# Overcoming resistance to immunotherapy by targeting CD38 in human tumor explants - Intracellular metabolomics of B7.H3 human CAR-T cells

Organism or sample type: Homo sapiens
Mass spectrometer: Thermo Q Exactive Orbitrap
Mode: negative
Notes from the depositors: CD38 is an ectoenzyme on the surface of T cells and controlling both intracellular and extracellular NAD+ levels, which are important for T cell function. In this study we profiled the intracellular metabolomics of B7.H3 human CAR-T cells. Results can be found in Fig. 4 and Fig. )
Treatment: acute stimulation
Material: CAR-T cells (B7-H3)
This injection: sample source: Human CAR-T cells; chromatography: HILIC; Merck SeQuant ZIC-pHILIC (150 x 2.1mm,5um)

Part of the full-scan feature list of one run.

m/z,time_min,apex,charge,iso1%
347.061,9.86,1.7e5,-,-
520.128,9.86,1.7e5,-,-
257.041,9.86,1.6e5,-,-
134.049,9.88,1.2e6,-,-
130.051,9.88,1.1e6,-,-
329.111,9.88,8.1e5,-,-
351.093,9.88,5.2e5,-,-
78.959,9.88,5.0e5,-,-
147.043,9.88,4.7e5,-,-
184.001,9.88,4.3e5,-,-
122.985,9.88,3.6e5,-,-
292.067,9.88,2.9e5,-,-
320.011,9.88,2.6e5,-,-
309.093,9.88,2.3e5,-,-
360.055,9.88,2.1e5,-,-
125.900,9.88,1.9e5,-,-
282.993,9.88,1.8e5,-,-
343.076,9.88,1.8e5,-,-
387.056,9.88,1.7e5,-,-
95.962,9.88,1.6e5,-,-
207.051,9.88,1.6e5,-,-
275.040,9.90,1.2e6,1,14
146.040,9.90,7.4e5,-,-
216.051,9.90,3.2e5,-,-
146.092,9.90,1.8e5,-,-
395.083,9.90,1.8e5,-,-
260.041,9.90,1.7e5,-,-
230.078,9.92,3.9e5,-,-
208.020,9.92,2.5e5,-,-
410.102,9.92,1.6e5,-,-
327.046,9.93,7.8e5,1,15
189.040,9.93,6.3e5,-,-
265.056,9.93,5.2e5,-,-
162.040,9.93,4.7e5,-,-
271.056,9.93,4.2e5,-,-
123.056,9.93,2.2e5,-,-
169.014,9.93,2.2e5,-,-
354.993,9.93,1.8e5,-,-
352.997,9.95,3.9e5,-,-
300.049,9.95,2.2e5,-,-
225.051,9.95,2.0e5,-,-
182.009,9.95,1.9e5,-,-
301.065,9.97,4.3e5,-,-
267.071,9.97,3.8e5,-,-
480.183,9.97,1.9e5,-,-
274.056,9.99,3.7e5,-,-
335.062,9.99,3.0e5,-,-
558.064,10.01,4.8e5,-,-
273.072,10.01,3.2e5,-,-
334.125,10.01,2.8e5,-,-
210.972,10.01,2.1e5,-,-
342.960,10.01,2.0e5,-,-
154.012,10.03,5.9e5,-,-
88.040,10.03,5.5e5,-,-
188.067,10.03,4.7e5,-,-
212.020,10.03,4.2e5,-,-
292.059,10.03,3.8e5,-,-
136.037,10.03,3.7e5,-,-
159.022,10.03,3.6e5,-,-
193.061,10.03,3.4e5,-,-
144.006,10.03,3.1e5,-,-
287.049,10.03,3.1e5,-,-
119.017,10.03,2.0e5,-,-
363.056,10.03,1.8e5,-,-
334.077,10.05,1.9e5,-,-
92.047,10.05,1.7e5,-,-
324.086,10.07,2.6e5,-,-
363.033,10.09,1.3e6,1,11
248.983,10.09,3.8e5,-,-
192.988,10.09,3.2e5,-,-
346.055,10.09,2.9e5,-,-
118.051,10.09,2.5e5,-,-
477.069,10.09,2.5e5,-,-
448.004,10.09,1.8e5,-,-
272.041,10.09,1.8e5,-,-
283.066,10.11,3.3e5,-,-
291.035,10.11,2.8e5,-,-
459.007,10.11,2.6e5,-,-
181.014,10.11,2.4e5,-,-
326.960,10.11,2.1e5,-,-
319.030,10.11,2.0e5,-,-
335.090,10.11,2.0e5,-,-
461.073,10.11,2.0e5,-,-
94.983,10.11,1.8e5,-,-
243.025,10.11,1.7e5,-,-
178.035,10.11,1.6e5,-,-
212.962,10.11,1.6e5,-,-
259.056,10.13,1.1e6,1,12
247.093,10.13,8.3e5,1,12
199.024,10.13,4.9e5,-,-
336.070,10.13,4.3e5,1,21
102.019,10.13,4.1e5,-,-
358.052,10.13,3.8e5,-,-
350.053,10.13,2.5e5,-,-
221.030,10.13,2.2e5,-,-
306.063,10.13,1.9e5,-,-
302.051,10.15,7.1e5,1,17
271.104,10.15,6.4e5,-,-
395.063,10.15,5.1e5,-,-
381.030,10.15,3.5e5,-,-
288.949,10.15,2.6e5,-,-
333.074,10.15,2.5e5,-,-
407.082,10.15,2.4e5,-,-
338.090,10.15,2.2e5,-,-
450.105,10.15,1.9e5,-,-
380.034,10.15,1.8e5,-,-
338.021,10.17,5.1e5,-,-
364.985,10.17,4.3e5,-,-
164.063,10.17,4.0e5,-,-
289.020,10.17,3.0e5,-,-
256.046,10.19,9.6e5,1,12
428.026,10.19,8.3e5,1,13
317.062,10.19,2.3e5,-,-
276.072,10.19,2.2e5,-,-
469.083,10.19,1.6e5,-,-
273.037,10.20,2.6e5,-,-
652.165,10.20,2.3e5,-,-
166.998,10.20,2.2e5,-,-
279.083,10.22,7.2e5,-,-
329.120,10.22,4.4e5,-,-
345.011,10.22,3.8e5,-,-
307.030,10.22,2.3e5,-,-
125.900,10.22,1.6e5,-,-
127.999,10.24,6.8e5,-,-
267.033,10.24,6.0e5,-,-
277.943,10.24,4.0e5,-,-
98.024,10.24,3.6e5,-,-
373.084,10.24,3.4e5,-,-
538.147,10.24,3.1e5,-,-
226.030,10.24,2.6e5,-,-
227.019,10.24,2.5e5,-,-
367.076,10.24,2.3e5,-,-
323.028,10.24,2.1e5,-,-
248.038,10.24,2.1e5,-,-
284.973,10.24,1.9e5,-,-
381.069,10.24,1.7e5,-,-
190.052,10.26,3.5e5,-,-
193.035,10.26,2.5e5,-,-
165.053,10.26,2.1e5,-,-
628.057,10.28,3.4e5,-,-
371.046,10.28,3.0e5,-,-
164.050,10.28,2.7e5,-,-
359.087,10.28,2.3e5,-,-
226.035,10.28,2.0e5,-,-
301.067,10.30,9.0e5,1,19
363.073,10.30,8.3e5,-,-
302.533,10.30,7.3e5,2,34
378.065,10.30,6.7e5,1,16
316.065,10.30,5.9e5,-,-
202.035,10.30,5.4e5,-,-
240.051,10.30,3.2e5,-,-
442.962,10.30,3.0e5,-,-
202.012,10.30,2.3e5,-,-
389.057,10.30,2.2e5,-,-
218.030,10.32,1.2e6,-,-
219.050,10.32,1.0e6,-,-
196.025,10.32,9.0e5,1,11
318.094,10.32,4.4e5,-,-
381.083,10.32,4.2e5,-,-
613.141,10.32,4.2e5,1,28
396.076,10.32,3.4e5,-,-
284.040,10.32,2.5e5,-,-
152.035,10.32,2.3e5,-,-
124.040,10.32,1.9e5,-,-
565.111,10.32,1.7e5,-,-
355.051,10.34,2.5e5,-,-
340.026,10.36,2.3e5,-,-
202.072,10.36,1.9e5,-,-
228.051,10.38,7.6e5,1,10
339.056,10.38,5.8e5,-,-
191.010,10.38,4.3e5,-,-
246.109,10.38,3.0e5,-,-
168.990,10.38,2.5e5,-,-
279.035,10.38,1.9e5,-,-
96.977,10.40,8.7e5,-,-
361.017,10.40,5.2e5,-,-
343.041,10.40,3.8e5,-,-
157.014,10.40,2.9e5,-,-
231.050,10.40,2.1e5,-,-
373.971,10.40,1.8e5,-,-
191.006,10.40,1.7e5,-,-
258.038,10.40,1.7e5,-,-
446.074,10.42,2.5e5,-,-
147.023,10.44,3.4e5,-,-
299.038,10.44,3.2e5,-,-
93.034,10.44,3.0e5,-,-
211.034,10.44,3.0e5,-,-
306.968,10.44,3.0e5,-,-
362.041,10.44,2.7e5,-,-
129.014,10.44,2.7e5,-,-
283.057,10.44,2.2e5,-,-
301.017,10.44,2.1e5,-,-
365.010,10.44,2.1e5,-,-
293.996,10.46,5.5e5,-,-
116.983,10.46,3.9e5,-,-
637.049,10.46,3.0e5,-,-
412.050,10.46,2.8e5,-,-
153.030,10.46,2.7e5,-,-
619.038,10.46,2.6e5,-,-
208.046,10.46,2.1e5,-,-
80.012,10.46,2.1e5,-,-
351.037,10.46,2.0e5,-,-
86.033,10.46,1.8e5,-,-
211.072,10.46,1.8e5,-,-
233.006,10.46,1.7e5,-,-
405.028,10.47,1.3e6,-,-
425.002,10.47,1.1e6,1,20
441.049,10.47,8.3e5,-,-
505.030,10.47,6.9e5,1,30
181.061,10.47,3.4e5,-,-
250.986,10.47,2.9e5,-,-
528.130,10.47,2.8e5,-,-
455.084,10.47,2.6e5,-,-
366.989,10.47,2.2e5,-,-
421.002,10.47,2.1e5,-,-
655.059,10.47,2.0e5,-,-
418.043,10.47,1.8e5,-,-
343.028,10.49,9.9e5,-,-
363.037,10.49,7.5e5,-,-
443.013,10.49,6.7e5,1,17
251.017,10.49,4.0e5,-,-
304.989,10.49,3.3e5,-,-
204.998,10.49,2.5e5,-,-
439.012,10.49,2.0e5,-,-
164.980,10.49,1.9e5,-,-
263.017,10.49,1.8e5,-,-
188.986,10.49,1.8e5,-,-
189.051,10.49,1.7e5,-,-
413.014,10.49,1.6e5,-,-
487.019,10.51,1.2e6,1,26
83.014,10.51,1.2e6,-,-
130.998,10.51,7.3e5,-,-
381.048,10.51,5.2e5,1,16
365.053,10.51,5.1e5,-,-
213.001,10.51,4.5e5,-,-
502.979,10.51,3.6e5,1,33
100.012,10.51,2.4e5,-,-
333.027,10.51,2.1e5,-,-
417.050,10.51,2.1e5,-,-
71.014,10.53,1.0e6,-,-
347.041,10.53,7.6e5,-,-
361.039,10.53,6.4e5,-,-
281.027,10.53,6.2e5,-,-
341.072,10.53,4.4e5,-,-
151.051,10.53,4.0e5,-,-
251.003,10.53,3.3e5,-,-
520.989,10.53,3.2e5,1,24
486.023,10.53,3.1e5,-,-
391.981,10.53,2.1e5,-,-
168.954,10.53,2.1e5,-,-
442.053,10.53,2.1e5,-,-
317.050,10.53,1.8e5,-,-
346.046,10.53,1.8e5,-,-
424.041,10.55,1.0e6,-,-
216.019,10.55,3.6e5,-,-
249.025,10.55,2.9e5,-,-
319.047,10.55,2.9e5,-,-
523.040,10.55,1.7e5,-,-
239.016,10.57,1.3e6,1,9
229.082,10.57,3.6e5,-,-
129.014,10.57,3.1e5,-,-
344.031,10.57,1.8e5,-,-
440.997,10.57,1.7e5,-,-
73.029,10.59,8.8e5,-,-
191.026,10.59,4.3e5,-,-
421.023,10.59,2.3e5,1,43
124.019,10.59,1.8e5,-,-
379.032,10.61,8.3e5,1,19
397.042,10.61,5.6e5,1,14
265.056,10.61,4.0e5,-,-
378.036,10.61,3.5e5,-,-
129.025,10.61,2.3e5,-,-
269.012,10.61,2.3e5,-,-
396.046,10.61,2.3e5,-,-
228.996,10.61,2.2e5,-,-
170.093,10.61,2.1e5,-,-
468.958,10.65,4.3e5,-,-
125.900,10.65,1.8e5,-,-
192.972,10.65,1.8e5,-,-
242.030,10.67,7.8e5,1,13
389.985,10.67,3.4e5,-,-
371.974,10.69,3.6e5,-,-
390.981,10.71,1.3e6,-,-
372.970,10.71,1.3e6,-,-
223.024,10.71,4.3e5,-,-
285.024,10.71,3.8e5,-,-
116.983,10.71,3.8e5,-,-
450.947,10.71,2.7e5,-,-
241.035,10.71,2.1e5,-,-
324.033,10.71,2.0e5,-,-
94.984,10.71,2.0e5,-,-
147.036,10.71,1.8e5,-,-
546.934,10.71,1.8e5,-,-
371.025,10.73,7.9e5,-,-
245.971,10.73,5.3e5,-,-
386.034,10.73,3.5e5,-,-
219.051,10.73,2.8e5,-,-
390.048,10.73,2.5e5,-,-
312.093,10.73,2.2e5,-,-
382.062,10.73,1.8e5,-,-
404.044,10.73,1.8e5,1,37
346.041,10.73,1.7e5,-,-
194.007,10.75,6.7e5,-,-
113.024,10.75,4.0e5,-,-
182.045,10.75,3.7e5,-,-
198.040,10.75,3.4e5,-,-
114.019,10.75,2.7e5,-,-
212.056,10.75,2.7e5,-,-
245.125,10.75,2.6e5,-,-
196.025,10.75,1.7e5,-,-
226.035,10.77,1.2e6,1,12
127.003,10.77,1.1e6,-,-
170.009,10.77,1.1e6,-,-
259.022,10.77,9.8e5,1,7
126.019,10.77,9.1e5,-,-
362.036,10.77,4.7e5,-,-
372.038,10.77,4.5e5,1,23
300.036,10.77,2.7e5,-,-
367.039,10.77,2.7e5,-,-
442.962,10.77,2.5e5,-,-
371.987,10.77,2.4e5,-,-
110.024,10.78,5.6e5,-,-
170.046,10.78,4.4e5,-,-
132.030,10.78,2.1e5,-,-
282.025,10.78,1.8e5,-,-
353.976,10.78,1.8e5,-,-
100.040,10.78,1.7e5,-,-
377.016,10.80,1.4e6,1,15
217.035,10.80,1.1e6,1,10
376.020,10.80,3.8e5,-,-
221.030,10.80,2.9e5,-,-
238.035,10.80,2.8e5,-,-
194.045,10.80,2.4e5,-,-
395.027,10.82,1.1e6,-,-
142.014,10.82,7.1e5,-,-
178.051,10.82,6.0e5,-,-
236.041,10.82,5.9e5,-,-
369.031,10.82,3.8e5,-,-
160.025,10.82,3.7e5,-,-
222.040,10.82,3.2e5,-,-
394.031,10.82,2.9e5,-,-
204.015,10.82,2.3e5,-,-
136.040,10.82,2.1e5,-,-
333.059,10.84,1.3e6,1,14
206.030,10.84,7.4e5,-,-
175.024,10.84,7.3e5,-,-
205.035,10.84,3.1e5,-,-
363.002,10.86,4.5e5,-,-
261.025,10.86,2.9e5,-,-
208.993,10.86,2.3e5,-,-
168.990,10.86,2.2e5,-,-
422.038,10.86,1.7e5,-,-
241.030,10.86,1.7e5,-,-
314.965,10.88,6.6e5,-,-
187.024,10.88,3.4e5,-,-
299.014,10.88,2.7e5,-,-
333.027,10.88,2.5e5,-,-
319.011,10.88,2.5e5,-,-
359.119,10.88,2.4e5,-,-
318.046,10.88,1.9e5,-,-
291.083,10.90,1.1e6,1,10
358.955,10.90,1.1e6,1,14
236.987,10.90,8.8e5,-,-
364.056,10.90,8.7e5,-,-
280.977,10.90,8.0e5,-,-
361.007,10.90,6.9e5,-,-
201.037,10.90,5.3e5,-,-
523.068,10.90,5.1e5,1,18
531.053,10.90,5.0e5,-,-
321.063,10.90,4.8e5,-,-
379.068,10.90,4.4e5,-,-
407.083,10.90,4.1e5,-,-
397.079,10.90,3.9e5,-,-
125.024,10.90,3.5e5,-,-
436.932,10.90,2.9e5,-,-
233.030,10.90,2.5e5,-,-
205.052,10.90,2.4e5,-,-
242.054,10.90,2.1e5,-,-
154.014,10.90,1.9e5,-,-
286.970,10.90,1.8e5,-,-
360.943,10.90,1.7e5,-,-
279.072,10.92,1.3e6,1,12
161.045,10.92,1.1e6,-,-
283.029,10.92,9.8e5,-,-
78.959,10.92,5.7e5,-,-
257.041,10.92,4.1e5,-,-
545.967,10.92,3.3e5,-,-
293.051,10.92,3.3e5,-,-
259.045,10.92,3.3e5,-,-
356.062,10.92,2.7e5,-,-
235.991,10.92,2.6e5,-,-
409.098,10.92,2.6e5,-,-
277.032,10.92,2.5e5,-,-
285.018,10.92,2.5e5,-,-
625.948,10.92,2.4e5,-,-
279.981,10.92,2.3e5,-,-
443.033,10.92,2.3e5,-,-
282.033,10.92,2.3e5,-,-
121.040,10.92,2.2e5,-,-
312.007,10.92,2.2e5,-,-
